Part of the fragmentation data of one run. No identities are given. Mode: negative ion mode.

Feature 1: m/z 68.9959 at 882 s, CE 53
strong (>30%): 67.3742

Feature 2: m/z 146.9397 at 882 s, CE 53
strong (>30%): 61.9884

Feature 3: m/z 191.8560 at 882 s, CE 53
strong (>30%): 61.9887 145.8640 163.8752 173.1906
medium (5-30%): 52.8971 58.0557 58.9065 68.0462 91.9924

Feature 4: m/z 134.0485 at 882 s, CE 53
strong (>30%): 91.9907 134.0491
medium (5-30%): 50.0224 92.0261

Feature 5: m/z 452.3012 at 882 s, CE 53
strong (>30%): 55.9594 91.9891 152.0623 184.1396 398.2581 441.1112

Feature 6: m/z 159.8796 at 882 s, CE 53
strong (>30%): 61.9883
medium (5-30%): 62.9569 91.9901 106.9724 118.0829 159.8801

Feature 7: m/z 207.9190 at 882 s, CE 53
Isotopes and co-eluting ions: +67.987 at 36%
strong (>30%): 61.9884 91.9921
medium (5-30%): 78.1136 102.9845 115.1413 162.8837

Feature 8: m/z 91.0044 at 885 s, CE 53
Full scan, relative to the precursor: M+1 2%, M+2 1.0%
strong (>30%): 51.2781 52.7496 59.7009 80.0156

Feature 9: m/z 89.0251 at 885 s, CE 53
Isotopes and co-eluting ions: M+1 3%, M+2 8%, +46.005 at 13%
strong (>30%): 89.0251
weak (<5%): 56.9470 59.0800 83.0394

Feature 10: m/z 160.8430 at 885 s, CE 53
strong (>30%): 160.8435
medium (5-30%): 54.5914 58.5418 59.5729 83.3383 115.5320

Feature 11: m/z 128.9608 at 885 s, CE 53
strong (>30%): 84.9437
medium (5-30%): 65.8570 66.2220 72.0214 74.6883 98.8187 106.2094

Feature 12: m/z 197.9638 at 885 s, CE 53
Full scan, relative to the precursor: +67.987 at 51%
strong (>30%): 61.9883
medium (5-30%): 91.3297 91.3355 91.3610 101.6307 175.5850

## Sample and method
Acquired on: Thermo Q Exactive Orbitrap
Sample: run type: blank
Dataset: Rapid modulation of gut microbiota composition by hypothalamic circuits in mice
